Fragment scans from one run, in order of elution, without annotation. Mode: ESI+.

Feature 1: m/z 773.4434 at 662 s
strong (>30%): 89.042 125.000 187.019
medium (5-30%): 555.406 741.417
weak (<5%): 79.055 81.070 91.054 93.070 95.086 98.984 105.070 119.086 131.086 184.074 271.190 447.346

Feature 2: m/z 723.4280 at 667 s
strong (>30%): 89.042 125.000 187.019
medium (5-30%): 505.389 691.402
weak (<5%): 81.070 95.086 98.984 184.074 186.200 271.190 353.755 355.170 663.808

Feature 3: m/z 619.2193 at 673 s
strong (>30%): 472.227 532.211 619.218
medium (5-30%): 457.201 471.219 487.212 488.220 497.196 498.206 515.206 559.197
weak (<5%): 443.225 470.207 499.212 520.207

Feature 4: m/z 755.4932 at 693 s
strong (>30%): 469.278 653.388 755.495
medium (5-30%): 184.074 185.042 301.089 373.111 385.185 425.177 433.328 541.297 737.480
weak (<5%): 91.039 97.029 127.039 199.058 201.037 243.086 285.241 387.129 569.328 641.388

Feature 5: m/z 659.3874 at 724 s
strong (>30%): 567.325 659.385
medium (5-30%): 107.088 119.089 121.104 133.105 143.089 145.105 151.079 157.105 159.121 165.095 169.105 171.121 173.136 183.121 195.121 197.137 203.147 221.136 221.158 263.180

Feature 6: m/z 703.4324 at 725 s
strong (>30%): 357.204 667.456 703.433
medium (5-30%): 205.084 219.100 311.258 413.231 515.332 529.350 555.365
weak (<5%): 83.086 97.101 105.070 184.074 275.127 339.195 355.072 357.159 385.333 393.182 595.396 649.445

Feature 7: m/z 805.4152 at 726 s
strong (>30%): 555.223 805.416
medium (5-30%): 184.074 270.986 295.165 329.027 577.206
weak (<5%): 75.091 89.042 125.000 134.101 228.976 273.180 288.995 322.257 332.664 360.793

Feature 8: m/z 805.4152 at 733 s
strong (>30%): 577.207 805.416
medium (5-30%): 184.074 270.986 329.027 555.223
weak (<5%): 89.042 123.116 144.902 198.966 234.924 273.181 288.997 295.165 467.759 492.494

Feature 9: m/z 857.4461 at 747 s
strong (>30%): 555.222 857.446
medium (5-30%): 270.986 329.028 629.236
weak (<5%): 77.915 88.050 89.042 187.019 198.965 273.178 288.997 347.197 349.256 505.305 649.440 821.940

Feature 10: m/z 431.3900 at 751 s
strong (>30%): 312.298
medium (5-30%): 90.977 158.964 226.952 311.294 431.393

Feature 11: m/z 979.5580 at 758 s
strong (>30%): 657.344 911.571
medium (5-30%): 495.294
weak (<5%): 85.029 97.028 103.012 313.890 347.096 405.137 421.132 436.919 461.124 497.351 646.936 715.799 749.515 911.387

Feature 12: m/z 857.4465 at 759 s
strong (>30%): 555.222 857.447
medium (5-30%): 270.986 329.028 347.195 629.238
weak (<5%): 80.064 102.868 198.966 213.255 273.181 286.979 288.998 320.068 375.443 550.244 602.796 631.434 807.119

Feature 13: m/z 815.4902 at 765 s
strong (>30%): 747.503
medium (5-30%): 493.278 495.292 589.480
weak (<5%): 81.070 85.029 95.086 97.029 169.155 299.069 309.242 311.258 351.251 535.289

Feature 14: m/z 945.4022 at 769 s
strong (>30%): 575.191 877.415
medium (5-30%): 270.986 329.027 629.238
weak (<5%): 205.007 347.197 487.507

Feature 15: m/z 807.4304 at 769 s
strong (>30%): 555.222 807.431
medium (5-30%): 195.003 270.985 329.027 423.252 579.221
weak (<5%): 81.070 91.055 125.000 184.074 273.180 288.997 297.180 317.042 369.766 531.479 635.463

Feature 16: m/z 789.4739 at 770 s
strong (>30%): 721.487
medium (5-30%): 195.003 469.278 493.278
weak (<5%): 81.070 85.029 95.086 97.029 299.071 509.270 563.464

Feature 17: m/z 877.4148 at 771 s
strong (>30%): 575.191 877.416
medium (5-30%): 270.986 329.028 347.195 629.238
weak (<5%): 89.042 110.979 116.992 125.936 168.955 182.970 184.073 198.964 210.966 228.976 252.978 286.981 288.997 293.149 527.302 809.443

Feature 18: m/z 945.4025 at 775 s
strong (>30%): 575.192 877.415
medium (5-30%): 270.986 329.029 629.238
weak (<5%): 148.925 198.966 219.850 260.038 293.148 345.023 347.196 647.171

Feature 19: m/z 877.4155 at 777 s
strong (>30%): 575.191 877.416
medium (5-30%): 270.986 293.148 329.028 347.197 629.239
weak (<5%): 125.936 168.955 182.970 198.965 210.965 228.977 286.981 288.996 323.043 555.227 809.432

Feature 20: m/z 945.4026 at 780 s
strong (>30%): 575.191 877.415
medium (5-30%): 270.987 329.029 629.238
weak (<5%): 107.122 148.926 198.964 273.974 288.994 293.149 345.024 347.196 355.393 356.804 472.359 809.440 904.966

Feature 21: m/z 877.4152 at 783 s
strong (>30%): 575.191 877.415
medium (5-30%): 270.986 293.148 329.028 347.196 629.238 809.436
weak (<5%): 89.042 125.000 168.955 182.971 184.074 198.966 228.976 286.981 288.997 345.023 556.231 557.221 580.231 581.220

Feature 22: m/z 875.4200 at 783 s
strong (>30%): 807.432
medium (5-30%): 89.042 184.074 198.975 270.986 329.028 555.222 579.222
weak (<5%): 125.000 139.016 148.926 187.019 228.974 273.180 297.179 345.021 556.230 647.241

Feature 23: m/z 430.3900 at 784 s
strong (>30%): 90.977 158.964 226.952
medium (5-30%): 311.294
weak (<5%): 430.390

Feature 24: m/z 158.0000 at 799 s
strong (>30%): 97.008 106.992 125.003
medium (5-30%): 78.997
weak (<5%): 111.969 112.112 116.962 120.024 129.979 130.008 134.972 148.019 158.003

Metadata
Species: Pseudo-nitzschia delicatissima
MS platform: Q-Exactive
Sample: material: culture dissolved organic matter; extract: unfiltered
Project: Pseudonitzschia Metabolomes
Repository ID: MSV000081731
